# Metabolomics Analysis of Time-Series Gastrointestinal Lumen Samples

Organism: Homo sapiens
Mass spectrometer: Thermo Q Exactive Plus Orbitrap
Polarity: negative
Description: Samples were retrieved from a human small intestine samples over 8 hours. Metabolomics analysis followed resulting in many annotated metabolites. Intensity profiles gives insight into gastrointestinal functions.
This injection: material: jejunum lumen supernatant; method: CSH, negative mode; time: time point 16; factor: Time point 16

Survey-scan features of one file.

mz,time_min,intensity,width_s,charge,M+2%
286.111,11.40,2.8e5,11,-,-
450.314,11.40,2.5e5,6,-,-
933.724,11.40,2.5e5,7,-,-
465.325,11.40,2.3e5,2,-,-
394.287,11.40,2.3e5,11,-,-
391.317,11.40,1.3e5,4,-,-
379.279,11.40,1.0e5,5,-,-
245.067,11.40,9.0e4,8,-,-
439.282,11.41,1.9e5,8,-,-
777.590,11.41,1.7e5,3,1,-
1001.805,11.41,1.6e5,5,-,-
412.917,11.41,1.4e5,8,-,-
140.985,11.42,4.2e5,4,-,-
363.256,11.42,1.5e5,4,-,-
819.638,11.43,2.4e5,5,-,-
418.912,11.43,1.5e5,10,-,-
362.981,11.43,3.3e5,11,-,-
212.100,11.43,2.3e5,5,-,-
211.928,11.43,1.7e5,6,-,-
509.020,11.43,1.4e5,13,-,-
248.996,11.44,1.9e5,2,-,-
482.985,11.44,1.9e5,9,-,-
188.970,11.44,1.4e5,8,-,-
236.970,11.45,5.5e5,213,-,-
316.984,11.45,2.2e5,4,-,-
215.009,11.45,1.5e5,3,-,-
891.677,11.45,1.4e5,8,-,-
217.006,11.45,1.1e5,5,-,-
246.980,11.46,1.4e5,6,-,-
388.029,11.46,2.9e5,56,-,-
212.052,11.46,2.6e5,9,-,-
934.728,11.46,1.8e5,3,-,-
137.026,11.47,2.3e5,2,-,-
181.008,11.47,2.2e5,8,-,-
159.101,11.47,1.8e5,5,-,-
409.290,11.47,1.3e5,11,-,-
223.055,11.47,1.2e5,6,-,-
141.010,11.48,2.5e5,14,-,-
409.244,11.48,1.5e5,6,-,-
508.984,11.49,1.9e5,5,-,-
365.266,11.49,1.8e5,3,-,-
143.990,11.50,1.5e5,7,-,-
381.008,11.50,7.0e5,130,1,-
347.010,11.50,2.0e5,7,-,-
374.013,11.53,2.5e5,3,-,-
480.988,11.53,1.4e5,5,-,-
138.018,11.53,1.3e5,5,-,-
245.067,11.53,1.3e5,4,-,-
413.002,11.55,3.3e5,59,-,-
137.026,11.55,2.4e5,5,-,-
305.059,11.56,6.2e5,102,-,-
345.015,11.56,4.5e5,68,-,-
440.948,11.56,2.1e5,7,-,-
322.947,11.56,1.4e5,17,-,-
463.011,11.57,3.2e5,19,-,-
344.929,11.57,2.0e5,10,-,-
356.280,11.57,1.4e5,3,-,-
455.049,11.57,1.4e5,5,-,-
214.080,11.58,8.1e5,3,-,-
450.313,11.58,2.2e5,2,-,-
316.977,11.58,1.4e5,3,-,-
291.043,11.59,4.5e5,95,-,-
212.096,11.59,2.4e5,5,-,-
418.912,11.59,8.8e4,4,-,-
141.045,11.59,3.6e5,18,-,-
398.985,11.59,2.9e5,35,-,-
820.641,11.59,1.5e5,5,-,-
172.096,11.59,1.3e5,7,-,-
211.226,11.60,3.3e5,2,-,-
212.927,11.60,3.1e5,3,-,-
412.965,11.60,1.5e5,1,-,-
551.031,11.61,2.3e5,12,-,-
215.081,11.61,1.1e5,12,-,-
537.015,11.62,3.2e5,32,-,-
427.017,11.62,3.0e5,33,-,-
387.062,11.62,2.8e5,16,-,-
426.932,11.62,2.1e5,8,-,-
619.019,11.62,1.7e5,5,-,-
213.021,11.62,1.8e5,16,-,-
508.935,11.62,1.7e5,4,-,-
217.038,11.62,1.4e5,4,-,-
212.045,11.62,1.1e5,4,-,-
330.999,11.63,4.7e5,84,-,-
332.994,11.63,2.2e5,5,-,-
173.956,11.63,1.9e5,5,-,-
511.016,11.63,1.5e5,12,-,-
364.977,11.63,1.5e5,8,-,-
348.965,11.65,2.7e5,8,-,-
212.048,11.65,1.9e5,9,-,-
396.970,11.65,1.2e5,8,-,-
469.028,11.66,7.3e5,44,-,-
280.978,11.66,2.8e5,11,-,-
212.052,11.66,2.3e5,4,-,-
439.282,11.66,1.8e5,3,-,-
212.099,11.66,1.5e5,2,-,-
240.945,11.66,1.2e5,14,-,-
286.911,11.66,8.6e4,10,-,-
444.984,11.66,1.6e5,4,-,-
495.005,11.66,1.6e5,5,-,-
414.997,11.66,1.5e5,3,-,-
135.034,11.67,2.9e5,4,-,-
306.026,11.68,3.9e5,78,-,-
211.226,11.68,2.8e5,5,-,-
352.977,11.68,1.4e5,21,-,-
140.984,11.69,3.9e5,2,-,-
483.327,11.69,1.9e5,3,-,-
277.027,11.69,1.3e5,7,-,-
115.919,11.69,1.7e5,4,-,-
209.003,11.70,9.3e5,155,-,-
523.000,11.70,2.9e5,17,-,-
418.966,11.71,2.0e5,8,-,-
418.912,11.71,8.8e4,4,-,-
497.000,11.72,2.3e5,2,-,-
455.012,11.72,8.4e5,82,-,-
449.311,11.72,7.9e5,10,1,-
311.168,11.72,4.2e5,6,-,-
469.264,11.72,4.0e5,27,-,-
482.332,11.72,1.9e5,2,-,-
292.010,11.72,1.8e5,6,-,-
429.013,11.72,1.7e5,3,-,-
416.953,11.72,1.5e5,12,-,-
409.290,11.72,1.4e5,6,-,-
455.249,11.72,1.2e5,2,-,-
819.638,11.73,3.1e5,7,-,-
891.677,11.73,1.9e5,4,-,-
297.152,11.73,1.7e5,3,-,-
196.024,11.73,1.6e5,8,-,-
1115.890,11.73,1.5e5,2,-,-
256.956,11.73,8.9e4,6,-,-
138.018,11.73,8.9e4,12,-,-
394.262,11.74,2.3e5,2,-,-
493.358,11.74,8.7e4,3,-,-
358.994,11.75,9.3e5,123,-,-
393.295,11.75,8.7e5,15,-,-
507.373,11.75,7.7e5,21,1,-
379.268,11.75,3.1e5,11,-,-
121.028,11.75,2.8e5,7,-,-
420.322,11.75,2.8e5,5,-,-
445.353,11.75,2.5e5,4,-,-
272.095,11.75,2.3e5,5,-,-
417.321,11.75,1.9e5,3,-,-
391.144,11.75,1.8e5,5,-,-
672.415,11.75,1.0e5,10,-,-
384.970,11.75,1.0e5,13,-,-
494.968,11.75,9.2e4,8,-,-
298.129,11.75,6.6e5,9,-,-
365.266,11.75,2.6e5,4,-,-
201.024,11.75,2.4e5,5,-,-
300.125,11.75,2.2e5,4,-,-
578.415,11.75,2.1e5,4,-,-
330.962,11.75,1.7e5,5,-,-
778.592,11.75,1.0e5,3,-,-
129.054,11.75,8.7e4,10,-,-
276.991,11.76,6.7e5,96,-,-
137.026,11.76,2.5e5,5,-,-
341.127,11.76,2.4e5,4,-,-
212.052,11.76,2.4e5,8,-,-
212.099,11.76,2.3e5,7,-,-
363.256,11.77,2.9e5,5,-,-
225.110,11.77,2.2e5,4,-,-
300.009,11.77,2.0e5,2,-,-
405.303,11.77,2.0e5,7,-,-
391.425,11.77,1.6e5,5,-,-
533.405,11.77,1.6e5,3,-,-
287.197,11.77,9.1e4,5,-,-
233.154,11.78,1.9e5,8,-,-
209.066,11.79,2.1e5,3,-,-
188.970,11.79,1.0e5,16,-,-
255.072,11.79,8.6e4,3,-,-
344.978,11.80,5.5e5,12,-,-
141.052,11.80,5.2e5,16,-,-
141.046,11.80,4.1e5,11,-,-
224.022,11.80,2.7e5,40,-,-
128.003,11.80,2.1e5,8,-,-
213.134,11.80,1.7e5,10,-,-
435.340,11.80,9.1e4,10,-,-
194.987,11.81,2.3e5,8,-,-
186.038,11.81,1.9e5,3,-,-
316.103,11.82,5.7e5,8,-,-
269.088,11.82,4.2e5,8,-,-
426.981,11.82,3.3e5,41,-,-
262.975,11.82,2.6e5,6,-,-
240.105,11.82,2.3e5,7,-,-
226.053,11.82,8.6e4,11,-,-
577.413,11.82,5.6e5,5,-,-
140.985,11.82,4.0e5,7,-,-
205.159,11.82,3.6e5,124,-,-
141.046,11.82,3.6e5,12,-,-
256.082,11.82,3.5e5,8,-,-
212.927,11.82,2.7e5,2,-,-
383.174,11.82,2.7e5,7,-,-
352.212,11.82,2.5e5,2,-,-
274.180,11.82,2.4e5,4,-,-
403.305,11.82,1.8e5,13,-,-
389.290,11.82,1.7e5,4,-,-
241.216,11.83,1.9e5,1,-,-
144.110,11.83,9.3e4,11,-,-
230.048,11.84,5.5e5,20,-,-
778.593,11.84,2.0e5,5,-,-
843.889,11.84,1.6e5,9,-,-
360.147,11.84,9.7e4,3,-,-
468.969,11.84,9.3e4,7,-,-
672.414,11.84,9.0e4,11,-,-
126.343,11.84,8.8e4,11,-,-
820.640,11.85,3.1e5,3,-,-
262.020,11.85,1.8e5,3,-,-
706.554,11.85,1.5e5,3,-,-
138.018,11.85,9.9e4,8,-,-
331.266,11.85,6.7e5,14,-,-
934.727,11.85,1.9e5,3,-,-
344.929,11.85,1.8e5,3,-,-
417.303,11.85,1.6e5,2,-,-
215.081,11.85,8.9e4,4,-,-
777.591,11.86,2.6e5,8,-,-
533.405,11.86,1.9e5,4,-,-
423.275,11.86,1.4e5,8,-,-
409.244,11.87,1.7e5,3,-,-
705.552,11.88,2.3e5,4,-,-
212.051,11.88,2.1e5,7,-,-
269.248,11.88,1.4e5,5,-,-
208.933,11.88,8.7e4,16,-,-
398.985,11.88,1.9e5,10,-,-
137.026,11.89,2.1e5,5,-,-
426.932,11.89,9.6e4,6,-,-
135.034,11.90,2.4e5,15,-,-
363.256,11.90,2.3e5,3,-,-
384.970,11.90,1.3e5,11,-,-
469.264,11.91,3.4e5,17,-,-
445.220,11.91,1.9e5,5,-,-
396.930,11.91,1.4e5,6,-,-
115.919,11.91,1.4e5,6,-,-
1001.803,11.91,3.0e5,6,1,28
211.227,11.91,2.9e5,5,-,-
266.962,11.91,1.8e5,4,-,-
380.271,11.91,9.0e4,4,-,-
176.982,11.93,1.7e5,3,-,-
141.022,11.94,2.8e5,18,-,-
821.639,11.94,1.5e5,9,-,-
116.927,11.94,8.6e4,15,-,-
141.047,11.95,2.9e5,3,-,-
440.948,11.95,8.9e4,10,-,-
320.970,11.95,8.7e4,19,-,-
163.111,11.95,2.4e5,3,-,-
347.010,11.95,1.4e5,13,-,-
350.962,11.97,8.6e4,5,-,-
619.460,11.98,3.9e5,19,1,-
391.433,11.98,1.4e5,10,-,-
819.638,11.98,5.1e5,18,1,-
212.926,11.98,2.4e5,2,-,-
304.212,11.98,1.9e5,7,-,-
306.955,11.98,8.6e4,22,-,-
213.020,12.01,1.6e5,28,-,-
795.593,12.01,1.2e5,4,-,-
140.985,12.01,3.2e5,14,-,-
445.220,12.01,2.2e5,5,-,-
482.332,12.01,1.7e5,6,-,-
212.096,12.02,2.7e5,36,-,-
118.968,12.02,2.3e5,7,-,-
192.957,12.02,2.0e5,6,-,-
354.264,12.02,8.7e4,8,-,-
511.016,12.04,1.5e5,5,-,-
886.938,12.06,1.5e5,5,-,-
391.148,12.06,1.4e5,11,-,-
198.974,12.07,2.7e5,3,-,-
941.783,12.07,1.4e5,6,-,-
1057.873,12.07,1.4e5,4,-,-
1073.843,12.09,3.9e5,6,-,-
933.724,12.09,2.9e5,3,-,-
891.677,12.09,2.5e5,9,1,-
1013.823,12.09,2.1e5,3,-,-
481.329,12.10,4.7e5,26,-,-
379.267,12.10,4.6e5,32,-,-
417.321,12.10,2.3e5,5,-,-
417.303,12.10,1.7e5,3,-,-
394.262,12.10,1.6e5,14,-,-
430.968,12.10,1.6e5,5,-,-
1237.106,12.10,1.5e5,2,-,-
185.046,12.11,1.2e5,4,-,-
391.258,12.13,1.9e5,5,-,-
391.144,12.13,1.6e5,9,-,-
416.952,12.13,1.4e5,6,-,-
221.154,12.13,1.4e5,9,-,-
368.246,12.14,7.0e5,30,-,-
439.282,12.14,2.9e5,14,-,-
1074.846,12.14,2.8e5,6,1,-
927.983,12.14,2.2e5,4,1,-
1115.891,12.15,5.9e5,12,1,43
215.009,12.15,1.6e5,7,-,-
211.223,12.15,1.4e5,3,-,-
332.270,12.15,8.6e4,9,-,-
1056.872,12.16,2.5e5,7,1,-
1013.821,12.16,2.2e5,3,-,-
347.010,12.16,1.5e5,4,-,-
391.432,12.16,1.2e5,6,-,-
212.099,12.17,2.3e5,3,-,-
212.052,12.17,1.9e5,12,-,-
135.034,12.17,2.5e5,6,-,-
212.126,12.18,5.3e5,3,-,-
220.019,12.19,1.9e5,13,-,-
212.055,12.20,3.9e5,65,-,-
213.136,12.21,1.4e5,6,-,-
198.051,12.21,1.4e5,6,-,-
423.275,12.21,1.3e5,6,-,-
215.081,12.21,1.1e5,6,-,-
304.208,12.21,1.6e5,4,-,-
970.029,12.22,2.5e5,4,1,-
1055.870,12.23,3.6e5,8,-,-
337.235,12.23,3.1e5,43,-,-
210.058,12.23,2.9e5,60,-,-
441.279,12.23,2.0e5,5,-,-
435.331,12.23,1.8e5,3,-,-
1371.135,12.23,1.6e5,5,-,-
482.332,12.23,1.6e5,4,-,-
334.106,12.24,1.3e5,5,-,-
214.080,12.24,9.0e5,11,1,-
389.290,12.24,1.9e5,2,-,-
240.160,12.24,1.3e5,7,-,-
269.248,12.25,1.6e5,5,-,-
273.978,12.25,1.2e5,4,-,-
137.034,12.26,1.2e5,5,-,-
350.962,12.27,1.1e5,8,-,-
141.000,12.27,7.6e5,31,-,-
427.017,12.27,1.4e5,7,-,-
132.055,12.29,1.6e5,4,-,-
282.251,12.29,1.5e5,14,-,-
356.280,12.30,3.5e5,35,-,-
297.152,12.30,3.5e5,31,-,-
211.226,12.30,2.2e5,7,-,-
483.326,12.30,2.2e5,2,-,-
435.341,12.30,2.0e5,3,-,-
239.126,12.30,1.3e5,14,-,-
705.551,12.30,1.3e5,3,-,-
292.191,12.30,1.2e5,11,-,-
284.267,12.30,6.4e5,43,-,-
365.266,12.30,3.0e5,43,-,-
196.024,12.30,2.0e5,17,-,-
265.147,12.30,1.7e5,4,-,-
290.175,12.31,2.2e5,14,-,-
425.337,12.31,1.3e5,9,-,-
347.010,12.31,1.1e5,2,-,-
328.168,12.32,1.8e5,4,-,-
141.048,12.32,1.8e5,5,-,-
312.171,12.33,2.0e5,6,-,-
417.304,12.33,1.1e5,13,-,-
140.985,12.33,2.7e5,25,-,-
183.032,12.33,1.3e5,3,-,-
411.287,12.34,1.9e5,6,-,-
1370.133,12.34,1.5e5,5,-,-
241.216,12.34,1.2e5,8,-,-
372.274,12.35,2.9e5,30,1,-
326.187,12.35,1.6e5,3,-,-
482.332,12.35,1.3e5,3,-,-
297.243,12.35,1.3e5,4,-,-
333.262,12.36,2.6e5,7,-,-
129.054,12.36,2.5e5,7,-,-
227.201,12.36,2.1e5,12,-,-
115.075,12.36,1.6e5,3,-,-
348.230,12.36,1.6e5,7,-,-
316.978,12.36,1.4e5,2,-,-
395.290,12.36,1.1e5,2,-,-
240.105,12.37,1.1e5,4,-,-
1025.962,12.38,6.8e5,2,1,32
141.009,12.38,1.9e5,8,-,-
185.154,12.38,9.9e4,12,-,-
150.000,12.38,1.1e5,8,-,-
213.132,12.39,1.4e5,6,-,-
212.013,12.40,5.6e5,4,-,-
171.138,12.41,3.6e5,44,-,-
123.011,12.41,2.3e5,24,-,-
134.046,12.41,2.3e5,18,-,-
212.048,12.41,2.2e5,6,-,-
212.096,12.41,2.2e5,19,-,-
158.081,12.41,1.2e5,2,-,-
213.014,12.42,1.8e5,4,-,-
136.015,12.42,1.1e5,8,-,-
135.034,12.43,2.3e5,16,-,-
119.945,12.43,1.4e5,4,-,-
225.110,12.44,3.5e5,32,-,-
255.153,12.44,1.7e5,7,-,-
416.953,12.44,1.4e5,6,-,-
393.170,12.44,1.3e5,2,-,-
409.305,12.44,1.2e5,15,-,-
311.168,12.45,8.4e5,42,-,-
394.286,12.45,5.5e5,44,-,-
274.180,12.45,2.9e5,16,-,-
370.243,12.45,2.6e5,6,-,-
242.175,12.45,1.3e5,5,-,-
214.080,12.45,7.7e5,7,-,-
126.091,12.45,4.0e5,45,-,-
199.169,12.45,2.0e5,17,-,-
256.235,12.46,5.6e5,47,-,-
212.055,12.46,3.6e5,25,-,-
172.097,12.46,3.1e5,29,-,-
352.212,12.46,2.4e5,8,-,-
357.283,12.46,1.8e5,3,-,-
332.235,12.46,1.5e5,4,-,-
168.029,12.46,1.4e5,13,-,-
339.199,12.46,1.3e5,10,-,-
240.160,12.46,1.2e5,21,-,-
158.125,12.46,1.2e5,4,-,-
